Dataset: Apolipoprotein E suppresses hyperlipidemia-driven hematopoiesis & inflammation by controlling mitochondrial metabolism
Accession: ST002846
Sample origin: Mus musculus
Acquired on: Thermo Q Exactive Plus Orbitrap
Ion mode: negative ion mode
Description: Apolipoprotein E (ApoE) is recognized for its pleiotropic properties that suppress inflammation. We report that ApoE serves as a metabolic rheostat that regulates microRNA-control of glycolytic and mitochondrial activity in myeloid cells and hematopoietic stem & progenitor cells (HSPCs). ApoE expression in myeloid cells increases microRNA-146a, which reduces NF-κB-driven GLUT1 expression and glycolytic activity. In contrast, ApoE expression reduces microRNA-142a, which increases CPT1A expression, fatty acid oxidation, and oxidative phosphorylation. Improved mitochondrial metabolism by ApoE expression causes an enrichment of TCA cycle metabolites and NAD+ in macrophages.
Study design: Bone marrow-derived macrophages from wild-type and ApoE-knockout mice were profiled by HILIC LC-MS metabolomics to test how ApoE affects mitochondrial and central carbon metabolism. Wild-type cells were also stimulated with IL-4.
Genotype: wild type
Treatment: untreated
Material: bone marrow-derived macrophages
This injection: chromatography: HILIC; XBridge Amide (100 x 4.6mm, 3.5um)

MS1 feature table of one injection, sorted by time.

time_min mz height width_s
6.85 194.9062 2.5e5 7
6.85 152.0026 2.4e5 19
6.85 192.9589 2.1e5 15
6.85 180.8599 1.9e5 10
6.85 134.9437 1.9e5 20
6.85 174.8613 1.5e5 8
6.85 177.8602 1.3e5 12
6.85 176.9813 1.3e5 21
6.85 178.8594 1.2e5 14
6.85 204.9428 1.2e5 19
6.85 150.8868 1.0e5 7
6.85 182.8618 9.2e4 10
6.85 176.8593 8.8e4 12
6.85 152.8840 8.7e4 7
6.85 184.8319 8.6e4 7
6.85 194.9559 8.4e4 14
6.85 182.8349 7.5e4 9
6.85 255.8227 7.1e4 5
6.85 188.9039 6.7e4 9
6.85 285.9723 5.6e4 17
6.85 238.0759 5.4e4 15
6.85 178.9786 4.3e4 22
6.88 200.9610 7.7e5 10
6.88 199.9647 3.7e5 10
6.88 163.9879 1.7e5 20
6.88 218.9715 1.4e5 10
6.88 278.9383 1.3e5 26
6.88 134.8839 1.2e5 14
6.88 238.9130 8.9e4 12
6.88 133.0526 8.6e4 21
6.88 217.9752 7.2e4 10
6.88 278.9753 4.3e4 10
6.91 173.9682 9.9e5 12
6.91 175.9649 3.7e5 17
6.91 164.9842 3.6e5 20
6.91 96.9221 2.5e5 35
6.91 208.9912 9.0e4 19
6.91 242.9615 8.6e4 52
6.91 277.9419 8.3e4 23
6.91 266.9978 6.1e4 10
